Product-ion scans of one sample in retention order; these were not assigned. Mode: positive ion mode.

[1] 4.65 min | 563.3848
m/z	Relative intensity
235.071	3.3
302.165	2.4
310.971	2.5
355.707	2.7
379.702	3.4
404.212	3.1
405.466	2.8
422.141	2.5
434.440	2.6
440.898	2.9
449.549	3.2
471.009	2.4
544.131	2.4
563.377	100.0

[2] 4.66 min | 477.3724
m/z	Relative intensity
57.924	6.7
181.977	10.8
187.133	8.5
250.137	10.2
250.177	100.0
251.181	15.0
257.108	9.4
260.136	11.8
289.179	9.2
293.885	8.7
331.107	7.7
372.243	7.9
415.835	9.2
429.295	7.7

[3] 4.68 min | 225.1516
m/z	Relative intensity
95.087	17.9
131.084	27.3
136.056	18.2
139.039	18.5
149.097	20.8
164.127	19.8
168.085	18.2
170.097	16.9
171.104	39.6
171.965	16.2
177.094	28.9
195.101	21.4
210.122	28.2
225.151	100.0

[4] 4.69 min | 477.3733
m/z	Relative intensity
97.068	14.0
144.087	14.0
149.099	14.6
207.035	12.2
250.176	100.0
251.178	26.5
264.937	11.7
293.142	12.0
293.905	14.3
361.973	11.4
362.852	12.0
371.241	12.8
405.173	11.4
475.290	14.6

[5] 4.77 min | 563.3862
m/z	Relative intensity
132.988	20.1
237.098	21.8
287.320	29.1
306.171	20.1
333.349	19.0
333.916	19.6
349.213	23.5
353.141	20.7
354.087	19.6
388.820	26.2
418.852	24.6
477.484	23.5
513.790	20.7
561.357	100.0

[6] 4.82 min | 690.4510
m/z	Relative intensity
234.107	15.7
269.016	16.5
402.275	16.1
408.244	18.1
420.287	100.0
421.289	31.4
444.294	18.1
444.949	18.1
481.324	19.0
527.807	16.1
538.288	21.4
550.361	15.7
598.802	20.6
672.430	21.8

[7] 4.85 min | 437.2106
m/z	Relative intensity
115.051	12.3
158.074	15.4
161.064	15.4
186.113	15.4
241.875	18.1
256.091	13.9
286.130	13.0
295.029	14.8
305.141	12.3
363.762	13.3
387.169	14.2
388.172	15.1
405.178	100.0
406.179	53.0

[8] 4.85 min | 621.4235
m/z	Relative intensity
164.928	100.0
197.194	72.1
264.908	62.3
275.062	72.1
286.945	55.8
288.045	73.8
323.785	59.1
342.819	64.0
418.880	85.3
442.508	57.4
446.473	57.4
480.110	64.0
500.990	70.5
564.731	60.7

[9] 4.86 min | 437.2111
m/z	Relative intensity
210.079	7.9
221.036	6.8
297.114	10.5
301.885	7.5
303.890	6.8
305.176	7.5
305.725	6.8
329.141	6.7
338.964	7.7
360.207	7.0
361.184	11.4
377.804	7.1
405.177	100.0
406.185	16.0

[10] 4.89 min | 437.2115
m/z	Relative intensity
98.994	5.8
218.049	7.5
247.060	5.8
269.091	6.0
297.122	8.0
316.889	5.8
361.186	6.9
364.857	6.2
387.168	6.8
405.179	100.0
406.187	27.4
407.178	13.7
407.187	10.3
420.218	7.1

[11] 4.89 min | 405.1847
m/z	Relative intensity
100.100	34.3
105.058	40.7
140.859	32.2
210.064	37.1
211.127	38.6
215.105	37.9
216.040	33.6
228.104	35.0
230.140	100.0
275.019	43.6
287.205	32.9
300.359	40.7
310.831	32.9
405.179	77.1

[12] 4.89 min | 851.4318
m/z	Relative intensity
91.056	11.1
248.937	9.2
291.111	9.0
295.221	9.0
327.106	14.4
388.204	9.6
405.179	100.0
406.185	30.8
437.203	99.4
438.207	26.5
439.214	19.1
446.760	9.9
468.154	10.3
807.990	11.1

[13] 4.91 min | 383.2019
m/z	Relative intensity
70.922	28.9
91.056	100.0
91.081	22.2
92.061	46.7
120.082	40.5
121.075	22.7
150.091	23.1
162.123	26.2
166.074	37.3
181.095	68.9
211.136	21.8
221.963	26.2
240.143	23.1
251.089	23.1

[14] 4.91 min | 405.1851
m/z	Relative intensity
157.087	61.8
168.953	100.0
174.071	83.6
179.081	78.2
193.038	87.2
209.067	63.6
215.125	61.8
230.135	65.4
235.058	61.8
240.932	83.6
276.937	83.6
287.212	69.1
300.949	74.5
402.317	65.4

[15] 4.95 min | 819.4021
m/z	Relative intensity
214.848	15.1
218.116	17.0
289.100	15.1
327.361	15.1
350.836	15.5
405.178	100.0
406.176	52.8
407.180	16.2
420.315	17.0
437.202	35.5
441.295	17.0
497.850	15.1
552.917	17.4
685.636	18.1

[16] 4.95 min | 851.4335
m/z	Relative intensity
248.905	31.1
271.079	19.5
294.895	17.3
335.204	20.9
387.181	17.0
405.173	100.0
406.191	30.0
415.883	17.7
428.742	18.1
431.958	18.8
437.204	99.3
438.207	42.6
619.154	17.0
638.750	19.9

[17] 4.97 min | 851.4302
m/z	Relative intensity
161.888	16.2
346.014	11.9
361.197	17.8
404.716	15.3
405.173	96.9
406.180	44.7
419.210	13.4
421.205	12.5
437.202	100.0
438.212	25.0
475.082	16.2
563.993	15.9
808.011	19.7
808.956	12.5

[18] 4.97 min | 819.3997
m/z	Relative intensity
100.108	24.5
208.791	25.7
254.228	17.6
278.881	17.1
301.083	16.7
403.256	18.0
405.178	61.2
406.186	22.4
407.174	16.7
420.972	18.4
437.099	15.9
437.205	100.0
438.208	32.3
439.157	16.3

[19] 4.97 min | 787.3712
m/z	Relative intensity
230.815	16.7
233.030	20.2
316.903	20.2
331.117	17.2
333.120	22.7
343.184	17.2
374.215	24.1
375.159	21.2
405.177	100.0
405.237	18.2
433.839	18.2
452.982	19.2
492.911	20.7
568.132	21.2

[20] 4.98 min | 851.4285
m/z	Relative intensity
210.942	17.0
236.957	14.9
293.053	16.0
374.145	16.0
405.177	86.9
406.186	34.0
422.135	14.9
423.963	16.7
437.124	26.6
437.202	100.0
438.203	60.3
478.846	14.9
675.967	14.9
734.944	15.6

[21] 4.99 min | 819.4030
m/z	Relative intensity
253.200	21.4
319.306	19.5
329.157	20.0
356.992	17.7
369.211	20.9
380.001	18.1
381.029	17.7
405.177	93.0
406.211	18.6
428.075	21.9
437.198	100.0
438.106	21.9
438.211	40.5
500.202	18.1

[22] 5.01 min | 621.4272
m/z	Relative intensity
283.731	63.2
285.864	77.2
291.311	100.0
310.147	66.7
321.104	66.7
331.208	63.2
359.252	72.0
378.869	94.7
458.795	63.2
469.243	72.0
487.218	72.0
561.703	77.2
563.828	64.9
619.396	94.7

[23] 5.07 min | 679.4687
m/z	Relative intensity
154.054	100.0
156.940	63.1
271.158	60.0
308.128	61.6
312.155	56.9
332.165	63.1
340.663	69.2
388.333	76.9
430.801	61.6
436.034	63.1
437.207	73.9
443.204	78.4
446.840	73.9
483.824	55.4

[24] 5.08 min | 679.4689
m/z	Relative intensity
139.072	9.3
191.948	8.8
199.035	11.5
199.105	9.3
280.099	8.8
357.835	8.1
366.185	10.0
423.496	10.0
441.069	12.2
459.704	8.1
476.815	9.1
549.828	11.9
641.828	8.1
679.465	100.0

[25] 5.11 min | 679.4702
m/z	Relative intensity
158.974	100.0
233.191	75.5
252.757	77.2
295.070	80.7
307.067	94.7
349.927	96.5
400.818	79.0
416.813	80.7
445.473	80.7
479.295	77.2
542.943	80.7
550.617	89.5
613.305	86.0
626.790	77.2

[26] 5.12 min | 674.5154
m/z	Relative intensity
158.966	64.3
162.060	57.1
191.983	52.4
331.085	53.6
338.983	60.7
354.957	50.0
364.887	64.3
376.876	50.0
399.122	52.4
404.100	72.6
405.174	100.0
454.780	52.4
582.929	72.6
667.055	53.6

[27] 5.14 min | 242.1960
m/z	Relative intensity
113.960	54.4
129.004	42.8
131.090	32.2
150.024	33.0
153.977	43.8
156.975	39.3
157.083	34.8
159.014	35.7
167.026	35.7
170.098	36.6
171.106	100.0
174.122	33.0
196.123	35.7
200.143	33.0

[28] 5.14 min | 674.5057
m/z	Relative intensity
216.915	90.4
245.950	88.5
299.087	71.1
314.865	73.1
334.005	88.5
412.493	76.9
425.152	100.0
437.184	80.8
486.305	84.6
523.016	76.9
530.695	73.1
532.177	75.0
555.536	92.3
563.880	71.1

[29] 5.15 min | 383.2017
m/z	Relative intensity
91.056	100.0
102.004	18.2
103.056	19.9
107.973	17.8
115.053	16.8
119.058	19.9
131.053	18.2
132.090	18.5
134.096	19.6
162.127	38.8
181.099	26.6
198.031	17.1
269.019	20.3
275.171	17.1

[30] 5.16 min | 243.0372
m/z	Relative intensity
61.089	20.7
101.018	22.9
110.972	18.2
114.043	20.4
115.054	100.0
117.069	25.1
118.971	18.2
127.015	18.2
128.061	37.5
129.072	20.0
130.823	19.6
131.050	29.1
149.016	56.0
211.891	22.9

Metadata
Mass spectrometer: maXis
Preparation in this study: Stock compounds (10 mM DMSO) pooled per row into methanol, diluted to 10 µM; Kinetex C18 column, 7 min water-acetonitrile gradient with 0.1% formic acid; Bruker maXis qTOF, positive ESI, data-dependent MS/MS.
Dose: 10 µM
Run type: standard
Extract: methanol
Dataset: NIH Pharmacologically Active Library
Accession: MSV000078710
